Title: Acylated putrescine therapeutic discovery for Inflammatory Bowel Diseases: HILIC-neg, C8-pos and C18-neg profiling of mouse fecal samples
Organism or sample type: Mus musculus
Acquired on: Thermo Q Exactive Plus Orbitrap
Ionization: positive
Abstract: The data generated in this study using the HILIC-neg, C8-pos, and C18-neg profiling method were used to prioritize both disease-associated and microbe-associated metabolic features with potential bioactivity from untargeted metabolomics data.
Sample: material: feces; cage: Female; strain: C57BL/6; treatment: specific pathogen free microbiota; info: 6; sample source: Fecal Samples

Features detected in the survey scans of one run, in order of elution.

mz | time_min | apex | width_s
240.196 | 3.63 | 9.1e5 | 8
401.337 | 3.63 | 6.3e5 | 6
464.283 | 3.63 | 6.2e5 | 4
532.294 | 3.63 | 5.1e5 | 3
672.444 | 3.63 | 4.9e5 | 7
318.275 | 3.63 | 3.4e5 | 3
501.306 | 3.64 | 5.2e5 | 3
255.159 | 3.64 | 3.5e5 | 9
250.177 | 3.64 | 1.4e6 | 3
563.289 | 3.64 | 9.8e5 | 4
243.195 | 3.64 | 8.9e5 | 3
655.330 | 3.64 | 3.8e5 | 9
487.288 | 3.64 | 3.7e5 | 3
434.275 | 3.64 | 3.2e5 | 3
440.209 | 3.64 | 3.1e5 | 3
504.262 | 3.65 | 1.1e6 | 3
316.188 | 3.65 | 9.8e5 | 3
378.212 | 3.65 | 7.2e5 | 4
359.258 | 3.65 | 5.3e5 | 3
517.300 | 3.65 | 4.2e5 | 3
585.271 | 3.65 | 4.1e5 | 3
333.263 | 3.65 | 3.7e5 | 3
537.321 | 3.65 | 3.6e5 | 2
355.246 | 3.66 | 9.1e5 | 5
383.242 | 3.66 | 6.6e5 | 4
234.185 | 3.66 | 3.3e5 | 3
918.545 | 3.66 | 3.2e5 | 3
450.306 | 3.66 | 3.7e5 | 3
632.421 | 3.67 | 1.6e6 | 3
427.267 | 3.67 | 1.0e6 | 6
676.447 | 3.67 | 9.0e5 | 3
345.242 | 3.67 | 5.7e5 | 3
642.343 | 3.67 | 4.5e5 | 4
375.227 | 3.67 | 3.9e5 | 3
660.360 | 3.67 | 3.7e5 | 3
363.252 | 3.67 | 3.6e5 | 5
398.290 | 3.67 | 7.5e5 | 7
394.225 | 3.68 | 6.8e5 | 5
369.254 | 3.68 | 3.5e5 | 3
325.199 | 3.68 | 3.4e5 | 4
492.270 | 3.68 | 3.4e5 | 3
705.341 | 3.68 | 3.1e5 | 2
326.232 | 3.68 | 3.0e5 | 3
531.315 | 3.68 | 3.4e5 | 5
264.157 | 3.68 | 2.9e5 | 7
251.000 | 3.68 | 9.1e5 | 3
252.997 | 3.68 | 5.7e5 | 4
298.199 | 3.69 | 6.3e5 | 3
720.473 | 3.69 | 3.7e5 | 3
408.155 | 3.69 | 3.3e5 | 3
386.253 | 3.69 | 1.1e6 | 3
359.196 | 3.69 | 4.5e5 | 3
348.274 | 3.69 | 3.6e5 | 5
279.216 | 3.69 | 3.5e5 | 3
737.446 | 3.69 | 3.1e5 | 3
533.345 | 3.69 | 3.0e5 | 5
644.359 | 3.70 | 7.7e5 | 9
528.337 | 3.70 | 8.6e5 | 6
353.231 | 3.70 | 7.0e5 | 6
445.256 | 3.70 | 4.8e5 | 14
572.364 | 3.70 | 4.2e5 | 4
387.253 | 3.71 | 9.0e5 | 5
542.283 | 3.71 | 7.6e5 | 5
562.304 | 3.71 | 4.3e5 | 3
499.265 | 3.71 | 3.7e5 | 9
503.315 | 3.71 | 3.2e5 | 4
482.265 | 3.71 | 3.1e5 | 3
390.357 | 3.71 | 3.0e5 | 7
377.279 | 3.71 | 1.3e6 | 4
382.258 | 3.71 | 6.2e5 | 3
615.337 | 3.71 | 3.1e5 | 3
267.195 | 3.72 | 5.1e5 | 8
799.423 | 3.72 | 3.2e5 | 4
417.272 | 3.72 | 4.7e5 | 3
351.215 | 3.72 | 3.3e5 | 24
530.286 | 3.72 | 3.1e5 | 2
405.263 | 3.72 | 1.4e6 | 5
497.331 | 3.72 | 7.5e5 | 4
285.206 | 3.72 | 4.2e5 | 7
253.216 | 3.72 | 3.3e5 | 3
620.313 | 3.72 | 3.3e5 | 4
554.341 | 3.72 | 3.0e5 | 7
674.375 | 3.72 | 3.0e5 | 3
530.315 | 3.72 | 3.0e5 | 5
613.300 | 3.73 | 1.0e6 | 3
242.175 | 3.73 | 1.0e6 | 9
440.300 | 3.73 | 9.3e5 | 7
280.188 | 3.73 | 6.2e5 | 5
274.183 | 3.73 | 5.1e5 | 3
585.327 | 3.73 | 3.1e5 | 3
225.148 | 3.73 | 3.0e5 | 9
423.292 | 3.73 | 2.9e5 | 10
589.302 | 3.73 | 8.3e5 | 3
553.295 | 3.73 | 7.6e5 | 3
491.311 | 3.73 | 7.0e5 | 3
510.257 | 3.73 | 6.8e5 | 7
401.277 | 3.73 | 4.6e5 | 3
473.325 | 3.73 | 3.3e5 | 11
513.294 | 3.74 | 5.3e5 | 2
541.336 | 3.74 | 4.0e5 | 4
